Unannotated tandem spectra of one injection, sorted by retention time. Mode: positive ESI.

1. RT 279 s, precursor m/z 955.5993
	280.1185;1%
	335.1792;1%
	336.1835;1%
	337.1826;1%
	453.1220;1%
	454.1284;1%
	455.1291;1%
	509.1804;1%
	510.1913;6%
	511.1938;8%
	566.2512;3%
	567.2570;7%
	621.3157;1%
	622.3152;6%
	623.3180;36%
	679.3665;26%
	683.3704;3%
	683.4545;1%
	683.5128;2%
	895.4890;1%
	952.5597;1%
	955.5928;100%

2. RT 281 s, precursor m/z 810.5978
	184.0733;4%
	557.1643;4%
	616.1779;100%
	621.3146;3%
	720.2830;3%
	720.4169;31%
	792.5568;1%
	810.6028;24%

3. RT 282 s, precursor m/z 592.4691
	104.1075;4%
	184.0738;5%
	216.1488;3%
	223.0527;15%
	224.0556;9%
	272.2098;5%
	279.1140;8%
	280.1190;8%
	335.1783;4%
	336.1836;5%
	397.0620;4%
	398.0616;3%
	414.3335;5%
	453.1243;14%
	454.1252;17%
	509.1867;31%
	510.1888;61%
	565.2496;28%
	566.1922;3%
	566.2506;100%
	566.4582;52%
	592.4704;93%

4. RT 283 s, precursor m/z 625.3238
	184.0730;13%
	223.0510;4%
	271.2049;2%
	279.1134;4%
	335.1770;5%
	397.3857;12%
	453.1251;4%
	454.1291;4%
	456.1348;3%
	509.1874;15%
	510.1903;13%
	512.1907;6%
	513.1971;6%
	565.2474;41%
	566.2501;19%
	566.4530;9%
	568.2529;4%
	569.2604;9%
	576.4387;6%
	592.4697;34%
	594.4506;100%
	625.3211;67%

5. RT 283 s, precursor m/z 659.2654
	223.0511;2%
	335.1756;1%
	397.3836;1%
	453.1222;2%
	456.1446;2%
	509.1887;5%
	510.1866;2%
	511.1933;1%
	512.1937;4%
	513.1927;4%
	565.2503;12%
	566.2525;4%
	566.4534;2%
	569.2552;2%
	576.4415;1%
	592.4705;8%
	594.4504;20%
	618.1780;1%
	624.3244;2%
	625.3188;25%
	625.3837;1%
	659.2664;100%

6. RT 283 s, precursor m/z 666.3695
	184.0730;4%
	223.0517;1%
	271.2046;1%
	279.1154;1%
	335.1777;2%
	433.1549;2%
	453.1228;2%
	509.1843;8%
	565.2480;8%
	566.2497;1%
	592.4678;1%
	594.4513;2%
	621.3115;72%
	625.3203;2%
	659.2673;25%
	661.2736;6%
	661.5285;12%
	664.2675;1%
	666.3697;100%

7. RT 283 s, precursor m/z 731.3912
	111.0918;8%
	279.1150;2%
	335.1732;2%
	433.1529;3%
	453.1179;2%
	509.1878;9%
	565.2504;8%
	621.3100;90%
	622.3054;2%
	623.3231;4%
	659.2678;6%
	661.2788;3%
	661.5235;2%
	666.3710;42%
	713.5018;2%
	722.2311;3%
	722.2599;4%
	722.2797;2%
	722.3364;2%
	722.4133;100%
	722.5077;2%
	731.3951;13%

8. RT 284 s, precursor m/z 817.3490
	116.9682;2%
	184.0723;13%
	195.0355;83%
	196.0391;24%
	197.0399;7%
	509.1829;1%
	565.2563;2%
	621.3120;20%
	623.3224;1%
	643.2920;1%
	659.2673;2%
	666.3719;10%
	722.2599;3%
	722.4106;23%
	731.3948;3%
	731.4349;1%
	738.2753;1%
	780.5555;18%
	798.5627;55%
	799.5717;1%
	814.7373;1%
	817.3456;100%

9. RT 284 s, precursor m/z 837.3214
	184.0736;2%
	195.0359;17%
	196.0397;6%
	197.0423;1%
	217.0177;26%
	565.2455;1%
	621.3138;5%
	641.2685;1%
	643.2944;73%
	666.3655;2%
	722.4175;6%
	731.3949;1%
	780.5537;4%
	798.5673;14%
	816.3487;1%
	817.2321;1%
	817.2717;1%
	817.3491;43%
	817.5832;8%
	837.3226;100%

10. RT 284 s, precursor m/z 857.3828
	184.0730;3%
	195.0360;9%
	217.0174;18%
	237.0829;41%
	385.2746;2%
	386.2776;3%
	621.3143;2%
	643.2943;100%
	671.5061;9%
	672.5095;72%
	722.4189;3%
	731.3947;1%
	780.5716;1%
	798.5635;6%
	817.3490;21%
	817.5048;1%
	817.5836;4%
	836.5625;1%
	837.3235;96%
	837.5469;10%
	837.6345;2%
	857.3837;17%

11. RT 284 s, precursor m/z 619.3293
	175.0143;1%
	187.0315;2%
	205.0395;1%
	215.1445;1%
	223.0512;24%
	241.0613;4%
	279.1133;7%
	397.0597;8%
	448.9832;1%
	453.1234;17%
	509.1844;100%
	509.4411;1%
	617.2276;1%

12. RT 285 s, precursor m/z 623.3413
	223.0525;17%
	224.0552;11%
	225.0578;5%
	271.2068;6%
	272.2099;9%
	273.2122;6%
	279.1150;11%
	280.1188;13%
	281.1214;7%
	335.1788;9%
	336.1812;14%
	337.1839;12%
	434.1596;6%
	435.1603;6%
	453.1231;8%
	454.1261;19%
	455.1289;24%
	509.1866;27%
	510.1908;55%
	511.1924;100%
	566.2531;24%
	567.2551;92%

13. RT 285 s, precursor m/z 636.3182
	223.0529;9%
	224.0571;7%
	225.0574;3%
	272.2058;2%
	279.1165;4%
	280.1201;5%
	281.1218;3%
	336.1845;3%
	337.1864;2%
	398.0682;3%
	399.0686;2%
	434.1569;3%
	435.1614;3%
	453.1258;3%
	454.1298;11%
	455.1329;13%
	509.1874;3%
	510.1888;19%
	511.1911;37%
	566.2540;5%
	567.2540;17%
	623.3179;100%

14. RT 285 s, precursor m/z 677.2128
	159.0801;1%
	175.0152;1%
	193.0413;1%
	205.0415;2%
	213.1643;1%
	215.1449;5%
	223.0524;26%
	241.0633;4%
	243.1785;2%
	271.2063;12%
	279.1153;23%
	297.1258;5%
	335.1788;11%
	377.0940;2%
	397.0615;11%
	433.1550;7%
	453.1229;52%
	509.1854;100%
	565.2491;27%
	616.1799;4%
	617.1793;39%
	621.3100;62%

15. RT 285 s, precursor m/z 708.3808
	88.0775;7%
	223.0524;2%
	271.2087;1%
	279.1161;2%
	297.1269;1%
	321.0353;1%
	335.1775;2%
	377.0943;1%
	397.0597;1%
	433.1544;1%
	453.1240;11%
	509.1857;31%
	557.1548;1%
	558.1636;3%
	565.2473;8%
	616.1744;4%
	617.1810;47%
	621.3101;27%
	677.1816;1%
	677.2111;1%
	706.1335;1%
	708.3796;100%

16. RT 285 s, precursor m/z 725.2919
	279.1184;1%
	335.1758;2%
	453.1211;6%
	509.1857;14%
	558.1696;2%
	565.2502;5%
	616.1678;3%
	617.1796;25%
	621.3107;19%
	643.2914;27%
	684.2400;2%
	708.1602;2%
	708.3796;100%
	725.2900;10%

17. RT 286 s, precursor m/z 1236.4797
	184.0733;3%
	453.1164;1%
	509.1897;2%
	565.2509;1%
	615.1865;1%
	616.1768;56%
	617.1780;4%
	621.3116;3%
	641.2609;1%
	643.2516;1%
	643.2928;9%
	684.2421;1%
	708.3813;19%
	722.2567;1%
	725.2962;4%
	782.3110;1%
	782.4308;1%
	782.5665;23%
	1236.4818;100%

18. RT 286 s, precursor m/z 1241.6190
	509.1858;2%
	565.2477;3%
	616.1771;17%
	621.0409;2%
	621.3110;78%
	643.2911;1%
	708.3776;2%
	782.5707;2%
	1236.4858;31%
	1241.6176;100%

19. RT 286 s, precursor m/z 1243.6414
	335.1812;1%
	509.1866;3%
	565.2479;5%
	603.0266;1%
	616.1746;1%
	621.0448;2%
	621.3103;96%
	622.3152;19%
	623.3183;10%
	1236.4897;7%
	1241.3531;2%
	1241.6161;100%
	1243.6239;55%

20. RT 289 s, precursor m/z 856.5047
	184.0736;3%
	207.9997;1%
	385.2747;4%
	671.5034;59%
	679.3651;70%
	838.5626;2%
	856.5132;100%

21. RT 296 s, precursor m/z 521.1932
	59.0637;11%
	147.0204;9%
	147.1165;4%
	165.0311;6%
	184.0729;3%
	195.0356;4%
	210.9923;3%
	225.0674;2%
	229.0031;6%
	305.0352;4%
	319.2275;2%
	361.0982;9%
	385.3458;8%
	399.3657;6%
	403.3568;8%
	415.8510;2%
	417.1599;100%
	417.3805;18%
	427.3586;10%
	445.3696;66%
	503.3404;2%
	521.1990;65%

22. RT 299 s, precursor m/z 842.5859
	184.0733;18%
	325.3118;1%
	458.4214;8%
	648.1573;1%
	662.4398;1%
	702.4704;2%
	725.5600;15%
	806.5665;1%
	824.5823;7%
	839.9233;1%
	842.5916;100%

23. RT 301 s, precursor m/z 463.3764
	164.1074;3%
	175.1096;1%
	177.0919;3%
	202.1236;2%
	203.1315;2%
	400.3571;1%
	403.3576;1%
	413.3650;2%
	417.3718;2%
	427.0397;1%
	427.3576;1%
	428.3899;100%
	445.3698;8%
	446.4000;25%
	463.3782;13%

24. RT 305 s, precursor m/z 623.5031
	184.0742;11%
	425.4050;1%
	590.4579;10%
	608.4659;100%
	623.5017;33%

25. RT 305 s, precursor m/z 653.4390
	119.0865;3%
	184.0732;2%
	337.2713;3%
	367.2722;1%
	385.3020;1%
	425.4042;1%
	459.4224;1%
	511.1919;1%
	519.3594;2%
	533.3344;1%
	550.3409;2%
	590.4511;8%
	608.4662;98%
	621.5341;1%
	623.3159;9%
	623.4014;1%
	623.5009;100%
	653.4394;22%

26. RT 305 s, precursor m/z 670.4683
	119.0856;3%
	135.0801;2%
	239.2381;12%
	311.2534;2%
	349.2624;3%
	385.2957;35%
	459.4178;3%
	501.3578;21%
	511.1921;2%
	519.3713;46%
	550.3405;3%
	590.4388;2%
	590.4584;6%
	608.4648;67%
	617.1830;2%
	623.3134;9%
	623.5031;77%
	651.3959;2%
	653.1384;3%
	653.2485;2%
	653.4410;100%
	670.4669;37%

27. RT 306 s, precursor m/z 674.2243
	239.2386;2%
	385.2967;6%
	441.9886;3%
	480.4005;1%
	501.3564;4%
	519.3680;13%
	555.1650;1%
	557.1623;4%
	608.4653;9%
	614.1795;18%
	616.1769;100%
	618.0016;2%
	623.5036;10%
	636.0158;2%
	653.4398;19%
	670.4692;10%
	674.2319;21%

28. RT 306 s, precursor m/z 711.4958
	59.0644;6%
	385.2900;2%
	441.9898;2%
	501.3569;1%
	519.3663;3%
	557.1617;4%
	608.4612;4%
	614.1810;17%
	616.1747;100%
	617.9998;2%
	623.5020;3%
	636.0168;1%
	651.1425;1%
	653.4417;5%
	670.4438;1%
	670.4720;2%
	674.2255;17%
	711.4943;97%

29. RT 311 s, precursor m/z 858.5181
	174.1487;1%
	283.0202;1%
	325.3121;3%
	361.2733;1%
	374.2687;1%
	387.2895;6%
	458.4217;28%
	664.1657;1%
	671.3950;1%
	673.5198;96%
	800.5792;1%
	858.5297;100%

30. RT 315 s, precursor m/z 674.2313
	557.1647;5%
	575.5045;63%
	614.1829;15%
	616.1774;100%
	674.2318;23%

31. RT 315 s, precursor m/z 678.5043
	184.0729;5%
	441.9855;1%
	557.1667;5%
	559.1656;2%
	575.5052;23%
	614.1845;13%
	616.1771;100%
	617.1781;5%
	618.1852;25%
	674.2311;16%
	674.5178;1%
	678.5092;12%

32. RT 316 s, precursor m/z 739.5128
	146.9831;1%
	444.2199;1%
	500.4815;2%
	503.2950;2%
	518.4890;1%
	540.4774;65%
	664.4694;66%
	680.4437;9%
	721.2596;1%
	723.5436;100%
	739.5156;45%

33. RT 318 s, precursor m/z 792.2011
	184.0731;2%
	308.2935;1%
	313.2719;2%
	527.2983;3%
	570.1750;1%
	598.1675;18%
	599.5048;21%
	615.1637;1%
	616.1790;5%
	674.1871;1%
	706.0933;1%
	723.5411;1%
	724.5543;1%
	784.5494;52%
	789.6914;1%
	792.1971;100%

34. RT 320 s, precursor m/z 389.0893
	116.9684;13%
	134.9783;2%
	152.9888;2%
	195.0364;100%
	329.0083;2%
	371.0554;22%

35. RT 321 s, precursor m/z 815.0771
	195.0357;2%
	427.0121;6%
	445.0241;8%
	603.0305;22%
	621.0417;24%
	711.4966;100%
	797.0613;17%
	815.0709;12%

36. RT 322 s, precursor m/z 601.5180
	81.0716;1%
	149.1315;1%
	189.1615;1%
	198.1885;1%
	240.2347;1%
	247.2472;1%
	254.2516;2%
	265.2515;1%
	265.2583;1%
	283.9819;1%
	296.2984;2%
	310.3170;1%
	324.3690;1%
	331.3387;6%
	349.3475;13%
	365.2220;1%
	366.1431;1%
	366.2129;1%
	366.3154;3%
	366.3743;77%
	599.6335;1%
	601.5204;100%

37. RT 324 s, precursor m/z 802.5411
	184.0733;24%
	618.4537;1%
	619.4664;5%
	683.5580;1%
	701.5607;70%
	742.4571;1%
	743.4548;6%
	802.5358;100%

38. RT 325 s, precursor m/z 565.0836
	195.0356;22%
	268.9492;2%
	310.9961;4%
	329.0074;10%
	353.0439;2%
	369.8856;1%
	371.0550;100%
	469.3660;43%
	489.4099;3%
	565.0850;8%

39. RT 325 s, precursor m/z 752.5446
	184.0732;100%
	671.5449;1%
	689.5600;87%
	752.5377;25%

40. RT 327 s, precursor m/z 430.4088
	149.0958;10%
	150.0992;6%
	163.1116;21%
	164.1151;13%
	165.0911;100%
	166.0942;57%
	175.1119;6%
	176.1153;5%
	177.0912;13%
	178.0938;8%
	191.1065;14%
	192.1096;12%
	205.1222;16%
	206.1261;12%
	219.1377;9%
	220.1409;9%
	234.1572;5%
	290.2199;5%
	304.2367;5%
	374.3127;5%
	402.3462;17%
	412.3670;14%

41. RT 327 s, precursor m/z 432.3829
	149.0974;4%
	163.1115;6%
	164.1150;4%
	165.0912;29%
	166.0939;17%
	167.0969;4%
	177.0903;4%
	191.1071;6%
	192.1103;5%
	195.0369;5%
	196.0402;4%
	205.1204;4%
	206.1257;4%
	237.0838;4%
	238.0866;7%
	323.3307;12%
	341.3414;3%
	397.3696;63%
	402.3472;4%
	415.3800;43%
	430.3783;100%
	432.3852;41%

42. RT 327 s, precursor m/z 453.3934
	149.0237;24%
	165.0911;9%
	195.0355;21%
	253.0879;9%
	259.0660;39%
	289.1771;6%
	289.1895;9%
	307.3022;8%
	313.2749;30%
	397.3692;48%
	412.3636;6%
	415.3799;33%
	429.3772;27%
	430.3789;36%
	432.3870;28%
	435.3747;9%
	445.3141;7%
	445.3658;55%
	447.3099;7%
	447.3479;59%
	447.3866;18%
	453.3922;100%

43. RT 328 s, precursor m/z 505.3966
	59.0624;34%
	195.0385;6%
	217.0208;10%
	259.0644;34%
	307.1968;6%
	313.2757;22%
	397.3674;23%
	405.3686;5%
	415.3802;16%
	417.3825;6%
	427.3597;5%
	429.3720;9%
	430.3842;36%
	432.3861;12%
	435.3864;17%
	445.3290;5%
	445.3662;25%
	447.3572;55%
	453.0988;13%
	453.3339;8%
	453.3929;100%
	505.3915;13%

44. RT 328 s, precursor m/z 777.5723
	184.0733;35%
	355.0663;1%
	372.1028;1%
	453.3982;1%
	546.3613;1%
	593.4526;1%
	594.4562;4%
	668.4449;3%
	718.4526;5%
	725.2649;1%
	727.5780;100%

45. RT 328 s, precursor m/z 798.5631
	184.0733;29%
	355.0695;4%
	356.0692;2%
	371.1030;2%
	446.1162;2%
	447.3503;1%
	572.4783;1%
	593.4562;1%
	594.4564;11%
	626.5306;3%
	668.4437;2%
	713.5574;3%
	718.4570;11%
	727.5139;6%
	727.5779;82%
	742.1992;3%
	776.5574;3%
	777.2385;7%
	777.5231;72%
	777.5889;13%
	796.0441;2%
	798.5668;100%

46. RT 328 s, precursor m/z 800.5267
	184.0723;24%
	217.0173;2%
	411.0456;3%
	412.0486;3%
	594.4550;6%
	606.0822;2%
	617.4584;4%
	668.4519;2%
	713.5500;3%
	718.4493;6%
	727.5142;3%
	727.5781;41%
	741.4433;5%
	777.2264;2%
	777.2681;2%
	777.5243;36%
	777.5846;9%
	798.0624;2%
	798.2265;2%
	798.5095;6%
	798.5649;100%
	800.5284;56%

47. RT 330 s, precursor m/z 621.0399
	146.8730;3%
	223.0519;4%
	232.9836;4%
	250.9933;3%
	269.0041;7%
	271.2060;3%
	279.1176;4%
	324.9077;5%
	335.1779;4%
	342.9182;11%
	358.9109;2%
	360.9285;8%
	427.0122;33%
	433.1542;2%
	445.0227;70%
	453.1227;7%
	463.0338;2%
	509.1855;21%
	518.9338;2%
	565.2496;14%
	603.0309;53%
	621.0413;100%

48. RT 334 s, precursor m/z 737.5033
	59.0630;2%
	184.0730;45%
	552.5126;1%
	554.4913;1%
	596.4785;2%
	619.1810;1%
	678.4852;2%
	730.5418;100%

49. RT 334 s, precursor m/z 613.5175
	95.0841;1%
	143.0853;1%
	147.1144;1%
	175.1464;1%
	184.0718;1%
	195.0370;1%
	203.1798;2%
	253.2534;1%
	327.2686;1%
	327.2905;12%
	343.2606;1%
	381.2983;2%
	505.0692;1%
	553.3328;1%
	592.6047;1%
	594.2335;1%
	594.4863;29%
	594.5317;1%
	595.2918;2%
	595.7118;1%
	611.5944;2%
	613.5205;100%

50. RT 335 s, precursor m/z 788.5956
	184.0727;27%
	719.5724;1%
	730.5407;43%
	753.5254;7%
	753.5969;1%
	754.5405;100%
	788.6003;27%

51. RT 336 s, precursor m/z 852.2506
	184.0724;3%
	616.1767;7%
	621.4941;2%
	632.1765;2%
	643.4711;26%
	767.4647;24%
	808.5884;5%
	826.5399;100%
	834.6036;2%
	852.2562;8%

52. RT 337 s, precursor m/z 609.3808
	59.0630;48%
	139.1120;1%
	146.8754;3%
	148.8859;1%
	149.0920;4%
	171.1151;1%
	184.0742;1%
	185.1171;4%
	203.1283;15%
	217.0210;4%
	231.1376;1%
	269.0023;1%
	315.2684;1%
	360.9331;2%
	410.4164;1%
	427.0430;1%
	427.3705;13%
	431.3490;2%
	445.0192;6%
	609.3818;100%

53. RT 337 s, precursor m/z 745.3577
	116.9689;2%
	134.9794;1%
	184.0712;4%
	195.0357;41%
	203.1280;7%
	217.0213;2%
	315.2634;1%
	393.0350;5%
	415.2141;2%
	427.3302;2%
	427.3666;3%
	445.0210;6%
	609.3289;7%
	609.3833;100%
	609.4659;6%
	745.3649;28%

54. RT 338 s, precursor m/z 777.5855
	146.9842;1%
	184.0732;29%
	547.4733;2%
	569.4551;8%
	583.4883;1%
	594.4643;2%
	609.3818;12%
	650.1388;1%
	693.4457;10%
	718.4335;1%
	718.4588;2%
	745.3598;5%
	745.5052;2%
	745.5403;1%
	745.5741;1%
	752.5214;100%
	768.4493;2%
	768.4968;4%
	768.5554;31%
	768.6348;2%
	777.5901;47%

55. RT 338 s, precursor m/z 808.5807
	184.0731;40%
	614.1821;11%
	620.4761;1%
	621.4770;5%
	745.4712;3%
	804.5563;100%
	808.5839;84%

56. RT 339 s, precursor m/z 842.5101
	59.0628;3%
	184.0731;9%
	516.3080;5%
	614.1819;15%
	621.4790;1%
	625.5116;1%
	783.5641;1%
	784.5767;5%
	802.5413;2%
	804.5566;30%
	808.2105;12%
	808.5841;100%

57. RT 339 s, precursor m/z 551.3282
	254.9916;3%
	314.9957;1%
	319.2005;1%
	327.0830;25%
	328.2661;3%
	383.1430;45%
	384.4269;2%
	431.0052;3%
	439.1841;1%
	439.2064;60%
	439.9138;4%
	440.0942;4%
	449.0135;4%
	495.2661;75%
	495.2873;2%
	495.2969;1%
	551.3293;100%

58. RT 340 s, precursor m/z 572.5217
	165.0948;3%
	252.2691;2%
	264.2687;7%
	265.2571;3%
	272.2568;4%
	282.2809;20%
	300.2909;8%
	327.0804;10%
	383.1379;11%
	429.3673;6%
	429.3851;2%
	439.2054;29%
	447.3774;2%
	495.2682;19%
	518.4990;3%
	526.4219;2%
	536.5050;16%
	551.3273;26%
	551.4623;3%
	551.5110;5%
	554.5150;60%
	572.5273;100%

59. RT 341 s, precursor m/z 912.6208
	184.0728;11%
	652.5397;2%
	671.5112;1%
	693.4885;23%
	718.5406;2%
	756.5624;1%
	778.5443;1%
	817.4824;17%
	854.5715;98%
	876.5550;100%
	912.6236;23%

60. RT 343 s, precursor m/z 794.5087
	146.9826;1%
	184.0730;5%
	573.4875;7%
	595.4729;28%
	719.4648;27%
	735.4383;2%
	778.5397;100%

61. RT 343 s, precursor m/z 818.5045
	184.0734;18%
	619.4680;2%
	631.4695;1%
	743.4681;2%
	756.5563;100%
	759.4373;1%
	760.5720;1%
	802.5383;10%
	814.5150;1%
	814.5515;3%
	814.6104;12%

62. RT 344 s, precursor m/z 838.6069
	184.0728;15%
	651.5361;7%
	653.5432;2%
	778.5370;1%
	780.5575;100%
	830.5707;18%
	836.5660;12%
	838.6082;24%

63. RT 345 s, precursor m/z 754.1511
	184.0735;100%
	264.2681;1%
	502.5042;1%
	685.5759;2%
	703.5770;39%

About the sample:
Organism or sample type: Mus musculus
Method: QTOF positive mode
Time: 10.1 months of age
Material: plasma
Treatment: Mediterranean diet (maternal)
Title: Metabolomics Workbench ST000779 - GNPS - Lipidomics pilot project for mice exposure to bisphenol A and high fat diets
